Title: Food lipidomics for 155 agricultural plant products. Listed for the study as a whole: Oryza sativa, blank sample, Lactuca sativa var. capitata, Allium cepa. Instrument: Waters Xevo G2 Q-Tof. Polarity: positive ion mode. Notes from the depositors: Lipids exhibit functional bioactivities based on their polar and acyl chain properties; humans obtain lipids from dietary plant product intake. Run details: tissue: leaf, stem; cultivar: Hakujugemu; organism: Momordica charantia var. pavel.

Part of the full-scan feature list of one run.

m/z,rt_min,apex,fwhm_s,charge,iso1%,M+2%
916.537,7.32,5.1e2,8,-,-,-
137.106,7.32,3.8e2,4,-,-,-
983.263,7.33,5.5e2,2,1,66,-
676.657,7.33,4.9e2,4,-,-,-
125.107,7.33,4.7e2,8,-,-,-
780.550,7.33,4.4e2,3,-,-,-
653.395,7.33,1.0e3,2,-,-,-
842.575,7.33,4.6e2,3,-,-,-
895.548,7.33,3.9e2,3,-,-,-
716.525,7.33,3.7e2,2,-,-,-
983.275,7.34,7.9e2,2,-,-,-
870.617,7.34,4.0e2,3,-,-,-
1442.996,7.34,3.6e2,6,-,-,-
891.732,7.34,1.1e3,3,-,-,-
917.695,7.34,5.4e2,4,-,-,-
151.124,7.34,4.5e2,44,-,-,-
1416.984,7.34,4.3e2,4,-,-,-
465.500,7.34,4.2e2,7,-,-,-
872.687,7.36,6.0e2,5,-,-,-
301.220,7.36,3.8e2,12,-,-,-
982.801,7.37,1.2e3,6,-,-,-
869.744,7.37,1.0e3,2,1,37,-
149.934,7.37,8.4e2,6,-,-,-
880.749,7.37,6.7e2,4,-,-,-
936.755,7.37,6.2e2,5,-,-,-
885.555,7.37,3.3e2,4,-,-,-
943.724,7.38,1.4e3,5,-,-,-
710.478,7.38,7.9e2,9,-,-,-
983.791,7.38,6.9e2,7,1,35,-
896.723,7.38,4.5e2,3,-,-,-
938.762,7.38,3.5e2,10,-,-,-
111.091,7.39,8.5e2,3,-,-,-
338.335,7.39,4.5e2,6,-,-,-
887.649,7.39,4.2e2,6,-,-,-
782.547,7.39,3.5e2,7,-,-,-
943.749,7.41,9.6e2,6,1,74,-
155.120,7.41,6.1e2,5,-,-,-
895.533,7.42,3.6e2,7,1,84,-
714.493,7.44,6.7e2,12,-,-,-
1022.834,7.46,1.5e3,7,1,70,53
1024.847,7.46,1.2e3,10,-,-,-
892.517,7.46,4.7e2,6,-,-,-
795.666,7.46,4.6e2,6,-,-,-
950.780,7.46,4.4e2,6,-,-,-
948.814,7.46,4.1e2,11,-,-,-
983.617,7.48,7.4e2,5,-,-,-
1011.893,7.48,6.8e2,8,-,-,-
784.573,7.48,4.2e2,8,-,-,-
908.524,7.48,3.3e2,8,-,-,-
948.767,7.50,9.5e2,7,-,-,-
895.553,7.50,6.8e2,9,1,45,-
981.599,7.50,5.5e2,7,-,-,-
392.283,7.50,5.0e2,8,-,-,-
695.461,7.50,4.6e2,9,-,-,-
711.483,7.50,4.2e2,11,-,-,-
1470.006,7.50,3.7e2,11,-,-,-
842.581,7.50,3.6e2,10,-,-,-
158.153,7.50,3.3e2,10,-,-,-
1051.883,7.52,7.7e2,6,-,-,-
547.546,7.52,6.3e2,6,-,-,-
142.121,7.52,4.6e2,5,-,-,-
894.526,7.52,3.4e2,5,-,-,-
816.714,7.54,4.6e2,5,-,-,-
643.352,7.54,4.4e2,6,-,-,-
945.734,7.55,6.5e2,6,-,-,-
409.384,7.55,6.2e2,5,-,-,-
784.558,7.55,4.5e2,3,-,-,-
752.631,7.55,4.4e2,5,-,-,-
715.508,7.55,4.1e2,16,-,-,-
125.109,7.55,3.9e2,10,-,-,-
996.854,7.55,3.6e2,7,-,-,-
817.695,7.55,3.6e2,6,-,-,-
994.847,7.57,1.5e3,9,-,-,-
1049.877,7.57,8.1e2,13,-,-,-
746.678,7.57,5.2e2,9,-,-,-
167.035,7.57,3.3e2,31,-,-,-
756.553,7.57,1.4e3,36,-,-,-
782.642,7.57,1.4e3,6,1,49,-
766.697,7.57,1.0e3,9,-,-,-
551.422,7.57,6.2e2,5,-,-,-
884.781,7.57,5.8e2,6,-,-,-
746.598,7.57,5.7e2,8,-,-,-
392.287,7.57,4.8e2,12,-,-,-
338.344,7.57,4.7e2,12,-,-,-
543.497,7.57,4.1e2,9,-,-,-
188.959,7.58,1.0e3,23,-,-,-
710.464,7.58,9.6e2,8,-,-,-
960.798,7.58,7.6e2,4,1,41,-
778.537,7.58,7.5e2,16,-,-,-
427.380,7.58,4.7e2,35,-,-,-
874.729,7.58,3.4e2,6,-,-,-
754.676,7.60,6.7e2,7,-,-,-
760.582,7.60,3.7e2,6,-,-,-
580.426,7.60,3.3e2,4,-,-,-
745.595,7.61,8.7e2,10,-,-,-
183.149,7.61,7.3e2,13,-,-,-
891.054,7.61,4.1e2,17,-,-,-
707.649,7.61,3.5e2,15,-,-,-
1179.779,7.62,1.2e3,5,1,86,-
784.575,7.62,8.0e2,6,1,31,-
996.824,7.62,4.1e2,10,-,-,-
655.621,7.63,1.4e3,6,-,-,-
149.932,7.63,1.3e3,16,-,-,-
190.958,7.63,1.0e3,28,-,-,-
714.504,7.63,1.0e3,7,-,-,-
713.494,7.63,6.6e2,23,-,-,-
391.338,7.63,6.4e2,9,-,-,-
129.104,7.63,4.9e2,13,-,-,-
457.387,7.63,4.6e2,6,-,-,-
207.159,7.63,4.4e2,20,-,-,-
767.705,7.63,4.4e2,5,-,-,-
392.335,7.63,3.9e2,7,-,-,-
391.284,7.65,1.6e3,20,-,-,-
147.933,7.65,1.4e3,20,-,-,-
203.180,7.65,1.1e3,7,-,-,-
757.551,7.65,9.4e2,8,-,-,-
596.467,7.65,8.6e2,10,-,-,-
445.379,7.65,8.4e2,10,-,-,-
754.693,7.65,7.3e2,11,1,57,-
780.559,7.65,6.5e2,4,-,-,-
765.621,7.65,6.5e2,5,-,-,-
747.609,7.65,6.2e2,6,-,-,-
573.486,7.65,4.3e2,11,-,-,-
579.423,7.65,4.1e2,8,-,-,-
726.695,7.66,1.6e3,7,-,-,-
444.376,7.66,1.2e3,15,-,-,-
892.732,7.66,6.0e2,4,-,-,-
868.600,7.66,5.8e2,10,-,-,-
716.519,7.66,5.0e2,35,-,-,-
792.720,7.66,4.6e2,13,-,-,-
151.127,7.66,4.1e2,6,-,-,-
569.427,7.66,3.9e2,8,-,-,-
269.225,7.66,3.4e2,5,-,-,-
793.711,7.66,3.4e2,9,-,-,-
884.735,7.68,9.8e2,6,-,-,-
944.766,7.68,7.6e2,6,-,-,-
890.693,7.68,6.5e2,10,-,-,-
889.689,7.68,5.2e2,8,-,-,-
940.751,7.68,4.6e2,13,-,-,-
851.706,7.68,3.4e2,12,-,-,-
947.762,7.71,1.5e3,8,-,-,-
999.833,7.71,1.0e3,9,-,-,-
873.593,7.71,7.3e2,10,-,-,-
950.810,7.71,5.2e2,10,-,-,-
695.459,7.71,3.7e2,15,-,-,-
554.430,7.74,1.1e3,7,-,-,-
895.560,7.74,6.0e2,8,-,-,-
715.522,7.74,3.6e2,12,-,-,-
908.768,7.78,1.6e3,8,-,-,-
831.736,7.78,6.8e2,12,-,-,-
952.788,7.78,6.6e2,11,-,-,-
444.370,7.78,4.4e2,13,-,-,-
199.169,7.78,4.3e2,15,-,-,-
139.122,7.80,4.7e2,15,-,-,-
780.695,7.82,9.1e2,17,-,-,-
860.754,7.82,6.4e2,10,-,-,-
706.649,7.85,1.4e3,10,-,-,-
539.457,7.85,5.0e2,12,-,-,-
707.667,7.85,4.4e2,11,-,-,-
169.134,7.87,1.5e3,43,-,-,-
885.761,7.87,1.2e3,16,-,-,-
886.767,7.87,1.1e3,9,-,-,-
758.565,7.87,1.0e3,28,-,-,-
1022.885,7.87,5.5e2,17,1,69,-
778.549,7.87,5.2e2,7,-,-,-
712.489,7.90,1.2e3,27,-,-,-
822.697,7.90,9.4e2,7,-,-,-
689.497,7.90,9.1e2,20,-,-,-
806.728,7.90,8.2e2,10,-,-,-
690.501,7.94,8.9e2,31,1,56,-
1078.901,7.94,6.8e2,9,-,-,-
409.380,7.94,5.3e2,13,-,-,-
155.116,7.94,4.6e2,15,-,-,-
900.809,7.96,8.2e2,9,-,-,-
891.713,7.96,4.8e2,7,-,-,-
987.840,7.99,1.3e3,6,-,-,-
1038.882,7.99,9.6e2,14,1,36,-
891.678,7.99,9.2e2,8,-,-,-
778.531,7.99,5.0e2,10,-,-,-
183.153,7.99,4.9e2,16,-,-,-
784.593,7.99,3.6e2,12,-,-,-
908.531,7.99,3.4e2,14,-,-,-
142.125,7.99,3.4e2,8,-,-,-
795.722,8.01,7.4e2,18,-,-,-
954.815,8.01,5.8e2,11,-,-,-
984.817,8.01,5.4e2,6,1,56,-
836.751,8.01,3.9e2,11,-,-,-
573.490,8.01,3.8e2,14,-,-,-
966.812,8.03,1.6e3,12,-,-,-
391.280,8.03,1.3e3,9,-,-,-
1026.866,8.03,1.2e3,5,1,59,-
689.503,8.03,5.8e2,6,-,-,-
910.784,8.05,1.4e3,9,-,-,-
970.805,8.05,8.1e2,9,-,-,-
1129.333,8.05,7.7e2,6,-,-,-
918.700,8.05,5.4e2,10,-,-,-
796.759,8.05,5.2e2,12,-,-,-
981.817,8.05,3.6e2,8,-,-,-
884.787,8.05,3.4e2,4,-,-,-
714.506,8.07,6.9e2,20,-,-,-
846.760,8.07,3.5e2,3,-,-,-
782.721,8.08,1.5e3,13,1,57,-
754.715,8.08,1.1e3,5,-,-,-
1130.315,8.08,9.3e2,6,1,68,-
858.745,8.08,8.2e2,8,-,-,-
873.598,8.08,7.4e2,9,-,-,-
902.704,8.08,5.3e2,6,-,-,-
713.494,8.08,3.5e2,4,-,-,-
821.738,8.09,1.1e3,5,-,-,-
188.958,8.09,7.9e2,17,-,-,-
896.631,8.09,6.6e2,9,-,-,-
758.572,8.09,6.3e2,2,-,-,-
781.556,8.09,4.4e2,4,-,-,-
301.217,8.09,3.6e2,5,-,-,-
967.810,8.10,1.2e3,4,1,33,-
754.728,8.10,1.1e3,7,-,-,-
1128.318,8.10,9.5e2,5,-,-,-
167.032,8.10,5.4e2,7,-,-,-
125.109,8.10,3.9e2,3,-,-,-
830.735,8.10,3.8e2,9,-,-,-
170.132,8.11,9.9e2,5,-,-,-
704.642,8.11,7.0e2,9,-,-,-
900.799,8.11,5.8e2,4,-,-,-
151.122,8.11,5.1e2,6,-,-,-
183.153,8.11,4.6e2,3,-,-,-
158.150,8.11,3.5e2,11,-,-,-
718.523,8.11,3.3e2,16,-,-,-
1026.875,8.12,9.3e2,6,-,-,-
896.537,8.12,4.5e2,5,-,-,-
941.794,8.12,4.0e2,2,-,-,-
862.766,8.12,3.4e2,7,-,-,-
902.746,8.13,1.1e3,2,-,-,-
808.752,8.13,6.8e2,3,-,-,-
725.703,8.13,6.6e2,6,-,-,-
778.537,8.13,5.8e2,10,-,-,-
724.677,8.13,5.3e2,3,-,-,-
893.545,8.14,7.0e2,17,-,-,-
755.732,8.14,6.1e2,4,-,-,-
954.805,8.14,4.4e2,3,-,-,-
950.802,8.14,3.8e2,5,-,-,-
156.137,8.15,6.2e2,5,-,-,-
171.147,8.15,4.9e2,7,-,-,-
1068.360,8.15,4.6e2,6,-,-,-
666.626,8.15,3.7e2,5,-,-,-
1036.860,8.16,6.9e2,4,-,-,-
963.797,8.16,6.0e2,4,-,-,-
724.707,8.16,4.9e2,4,-,-,-
427.374,8.16,4.8e2,18,-,-,-
808.743,8.17,1.4e3,10,1,73,-
771.521,8.17,1.4e3,4,-,-,-
773.524,8.17,1.0e3,7,1,46,-
410.387,8.17,6.8e2,4,-,-,-
1070.346,8.17,6.3e2,5,-,-,-
1064.913,8.17,4.9e2,5,-,-,-
758.557,8.17,4.7e2,5,-,-,-
970.834,8.18,9.8e2,9,-,-,-
756.532,8.18,5.6e2,6,-,-,-
772.509,8.18,4.1e2,8,-,-,-
151.128,8.18,3.5e2,6,-,-,-
147.932,8.19,9.0e2,8,-,-,-
963.861,8.19,8.4e2,6,-,-,-
155.120,8.19,4.9e2,14,-,-,-
850.793,8.19,4.2e2,5,-,-,-
409.386,8.20,1.3e3,7,-,-,-
1023.895,8.20,1.1e3,4,1,55,-
920.804,8.20,4.9e2,6,-,-,-
797.728,8.20,3.8e2,5,-,-,-
1064.933,8.20,3.7e2,9,-,-,-
129.104,8.20,3.6e2,8,-,-,-
962.834,8.21,1.6e3,7,1,89,-
976.855,8.21,1.0e3,6,-,-,-
685.673,8.21,1.0e3,4,-,-,-
714.512,8.21,7.1e2,12,1,30,-
1023.913,8.21,6.8e2,8,-,-,-
125.104,8.21,3.4e2,8,-,-,-
170.128,8.23,1.1e3,12,-,-,-
712.492,8.23,9.2e2,11,-,-,-
809.725,8.23,9.2e2,4,-,-,-
910.783,8.23,6.3e2,10,-,-,-
1022.923,8.23,6.2e2,4,-,-,-
894.552,8.23,5.7e2,16,-,-,-
710.464,8.23,5.5e2,8,-,-,-
538.448,8.23,3.7e2,13,-,-,-
966.856,8.23,3.5e2,4,-,-,-
867.700,8.25,8.4e2,5,-,-,-
890.765,8.25,5.2e2,5,-,-,-
207.162,8.25,4.8e2,6,-,-,-
873.585,8.26,6.8e2,12,-,-,-
930.808,8.26,5.8e2,6,1,48,-
902.801,8.28,1.4e3,10,-,-,-
893.696,8.28,1.0e3,6,1,77,-
834.748,8.28,6.9e2,13,-,-,-
756.580,8.28,5.5e2,8,-,-,-
207.155,8.28,4.0e2,8,-,-,-
691.502,8.28,4.0e2,13,-,-,-
886.786,8.29,1.1e3,8,-,-,-
1002.865,8.29,8.5e2,8,-,-,-
893.721,8.29,7.7e2,10,-,-,-
156.140,8.29,6.5e2,4,-,-,-
758.564,8.29,5.0e2,8,-,-,-
929.792,8.29,3.3e2,10,-,-,-
928.808,8.32,1.1e3,10,1,56,-
183.148,8.32,9.2e2,7,-,-,-
986.847,8.32,5.7e2,6,1,83,-
671.456,8.32,4.0e2,10,-,-,-
338.346,8.32,3.7e2,6,-,-,-
904.738,8.34,1.3e3,7,-,-,-
1028.869,8.34,8.9e2,8,1,74,-
872.554,8.34,8.5e2,8,-,-,-
972.819,8.34,7.2e2,5,-,-,-
992.859,8.34,5.6e2,6,-,-,-
955.831,8.34,5.2e2,7,-,-,-
912.804,8.35,1.5e3,8,-,-,-
111.095,8.35,8.3e2,6,-,-,-
927.846,8.35,8.0e2,10,-,-,-
714.669,8.37,1.0e3,3,1,38,-
919.715,8.37,9.6e2,5,1,56,-
712.481,8.37,8.8e2,6,-,-,-
690.510,8.37,8.4e2,3,-,-,-
713.655,8.37,6.5e2,5,-,-,-
839.777,8.37,4.6e2,6,-,-,-
674.639,8.37,4.3e2,7,-,-,-
835.752,8.37,3.7e2,6,-,-,-
984.837,8.37,3.3e2,7,-,-,-
190.957,8.38,1.1e3,19,-,-,-
689.594,8.38,6.1e2,4,-,-,-
171.151,8.38,6.0e2,11,-,-,-
863.768,8.38,5.5e2,6,-,-,-
279.162,8.38,4.6e2,7,-,-,-
137.107,8.38,4.5e2,13,-,-,-
241.206,8.38,4.5e2,8,-,-,-
199.166,8.38,4.3e2,3,-,-,-
973.802,8.38,3.9e2,6,-,-,-
837.754,8.38,3.4e2,12,-,-,-
139.124,8.39,6.2e2,11,-,-,-
689.486,8.39,6.1e2,10,-,-,-
393.352,8.39,3.9e2,4,-,-,-
147.932,8.40,8.9e2,8,-,-,-
872.592,8.40,7.2e2,5,-,-,-
301.216,8.40,6.4e2,6,-,-,-
673.627,8.41,1.4e3,2,-,-,-
865.818,8.41,3.8e2,3,-,-,-
704.637,8.42,7.9e2,3,1,62,-
955.861,8.42,5.0e2,3,-,-,-
873.570,8.42,3.9e2,3,-,-,-
704.628,8.43,9.4e2,4,1,52,-
712.493,8.43,6.0e2,8,-,-,-
129.104,8.43,5.2e2,6,-,-,-
538.440,8.43,3.9e2,4,-,-,-
925.805,8.44,1.3e3,3,-,-,-
149.023,8.44,7.8e2,9,-,-,-
689.499,8.44,5.5e2,10,-,-,-
710.482,8.44,5.1e2,2,-,-,-
714.677,8.44,3.8e2,2,-,-,-
919.726,8.44,3.5e2,3,-,-,-
778.510,8.44,3.5e2,4,-,-,-
873.603,8.44,3.3e2,4,-,-,-
924.787,8.44,1.4e3,6,-,-,-
1204.336,8.44,1.1e3,3,1,77,-
1202.329,8.44,1.1e3,3,-,-,-
142.123,8.44,4.9e2,27,-,-,-
994.866,8.45,1.0e3,3,-,-,-
125.108,8.45,7.0e2,5,-,-,-
183.151,8.45,6.5e2,12,-,-,-
689.474,8.45,6.0e2,4,-,-,-
199.170,8.45,4.9e2,2,-,-,-
689.516,8.45,3.7e2,5,-,-,-
705.652,8.45,3.6e2,1,1,59,-
114.090,8.45,6.7e2,2,-,-,-
1037.882,8.45,4.8e2,1,-,-,-
711.480,8.45,4.7e2,6,-,-,-
954.847,8.45,4.4e2,2,-,-,-
713.497,8.45,4.3e2,9,-,-,-
732.654,8.45,3.7e2,1,-,-,-
864.792,8.46,8.7e2,7,-,-,-
147.935,8.46,8.0e2,2,-,-,-
114.093,8.46,7.7e2,9,-,-,-
863.791,8.46,7.5e2,12,-,-,-
689.622,8.46,4.3e2,4,-,-,-
1203.323,8.46,1.4e3,2,-,-,-
887.789,8.46,6.9e2,7,-,-,-
851.770,8.46,6.8e2,3,-,-,-
836.765,8.46,4.8e2,1,-,-,-
778.546,8.46,4.2e2,4,-,-,-
894.559,8.46,3.7e2,5,-,-,-
710.472,8.47,6.9e2,2,-,-,-
796.726,8.47,4.8e2,4,-,-,-
862.784,8.47,4.6e2,3,-,-,-
812.733,8.47,3.4e2,1,-,-,-
714.505,8.47,9.1e2,16,-,-,-
712.483,8.47,7.0e2,2,-,-,-
155.117,8.47,6.4e2,14,-,-,-
902.821,8.47,5.3e2,2,-,-,-
837.769,8.47,4.8e2,5,-,-,-
872.771,8.47,4.3e2,3,-,-,-
792.563,8.47,4.2e2,2,-,-,-
338.342,8.47,4.1e2,4,-,-,-
1036.918,8.47,3.6e2,2,1,55,-
156.138,8.47,3.4e2,16,-,-,-
872.571,8.48,1.3e3,15,-,-,-
